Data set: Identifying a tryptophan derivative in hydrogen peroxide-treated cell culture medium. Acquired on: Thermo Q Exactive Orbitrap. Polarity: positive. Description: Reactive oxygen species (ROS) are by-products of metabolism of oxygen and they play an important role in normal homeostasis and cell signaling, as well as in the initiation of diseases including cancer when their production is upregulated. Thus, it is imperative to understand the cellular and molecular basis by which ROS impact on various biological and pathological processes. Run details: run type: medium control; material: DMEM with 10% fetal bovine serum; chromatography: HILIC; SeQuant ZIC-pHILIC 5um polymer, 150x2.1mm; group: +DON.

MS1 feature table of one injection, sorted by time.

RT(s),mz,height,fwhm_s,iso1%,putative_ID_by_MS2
465,92.111,1.3e7,17,-,
465,138.116,1.0e6,16,-,
465,133.099,7.9e5,16,7,
466,87.100,1.4e6,17,-,
468,118.086,2.2e7,15,5,
468,280.138,1.0e6,17,10,
468,132.074,9.3e5,8,7,
468,139.089,4.0e5,8,-,
468,86.082,3.5e5,8,6,
468,91.107,3.2e5,14,-,
469,83.061,1.0e6,75,-,
469,132.129,8.0e5,9,-,
470,104.053,5.1e5,5,-,
470,132.130,3.4e5,12,-,
476,156.107,4.6e5,9,-,
478,150.058,2.5e7,17,5,Methionine; C5H11NO2S [M+H]+
478,133.032,4.6e6,17,3,
478,139.050,1.8e6,18,4,
478,155.075,6.0e5,16,-,
478,107.066,3.6e5,17,-,
479,156.072,4.5e7,17,0,
479,138.048,7.9e6,16,-,
479,109.063,2.2e6,16,-,
479,155.069,2.0e6,16,-,
479,104.053,1.2e6,13,3,
481,156.107,4.4e5,14,-,
482,205.097,5.6e6,18,9,
482,188.070,3.2e6,18,8,
482,156.036,5.1e5,10,-,
482,227.078,3.7e5,16,-,
486,88.076,1.0e7,15,4,
495,198.196,3.4e5,34,8,
503,144.065,1.8e6,16,4,
503,98.060,1.0e6,16,4,
503,116.071,3.1e5,18,3,
514,104.071,2.0e6,210,3,
514,128.953,4.5e5,33,-,
517,129.102,1.2e6,16,4,
524,257.073,2.6e6,13,7,
524,118.109,4.4e5,4,-,
524,273.047,3.7e5,13,9,
525,213.098,1.1e6,149,-,
527,118.063,6.5e5,4,-,
527,124.074,2.8e5,13,-,
529,118.086,5.7e7,10,6,
529,124.100,2.4e7,14,0,
529,72.081,1.2e7,9,4,
529,77.092,4.5e6,9,-,
529,123.097,7.5e5,14,-,
532,118.063,7.0e5,9,6,
532,118.110,4.3e5,6,11,
535,118.063,4.2e5,9,10,
535,170.092,4.0e5,40,6,
536,113.035,3.7e5,20,5,
537,74.079,1.0e6,5,-,
537,122.109,6.8e5,5,-,
537,121.111,2.9e5,5,-,
541,122.059,1.1e6,17,-,
541,117.068,8.6e5,13,7,
541,121.063,4.4e5,4,9,
541,116.093,4.3e5,6,16,
543,122.109,1.6e6,7,-,
543,121.111,6.4e5,11,-,
544,74.079,2.1e6,14,-,
546,122.084,1.2e8,17,0,
546,121.087,5.0e7,17,-,
546,116.071,4.0e7,15,14,
546,119.081,1.3e7,17,-,
546,75.076,5.0e6,17,-,
546,120.084,2.5e6,15,-,
546,70.066,1.4e6,17,12,
546,72.072,4.5e5,14,-,
548,116.047,3.6e5,15,-,
548,121.063,3.3e5,5,-,
552,122.109,4.5e5,9,-,
558,182.081,3.1e7,15,10,
558,226.044,4.1e5,18,9,
558,130.159,3.7e5,21,8,
560,198.088,4.8e6,11,4,
561,192.108,2.2e7,17,0,
561,165.054,4.5e6,15,7,
561,136.075,4.4e6,15,6,C8H10NO+
561,174.084,2.9e6,15,-,
561,145.099,2.8e6,14,-,
561,123.044,1.6e6,15,5,
561,83.061,1.1e6,121,-,
561,130.067,8.5e5,15,-,
561,119.049,7.2e5,14,7,
561,147.044,6.4e5,14,6,
561,91.055,4.9e5,14,-,
561,95.050,2.9e5,14,-,
562,191.105,1.4e6,14,-,
562,214.090,8.4e5,22,-,
562,204.063,4.3e5,15,8,
562,127.076,3.3e5,15,-,
564,236.071,2.9e5,19,-,
570,162.112,4.4e6,15,6,C7H16NO3+
575,146.117,2.9e6,14,6,C7H16NO2+
577,128.953,3.9e5,31,-,
583,139.018,8.1e5,125,-,
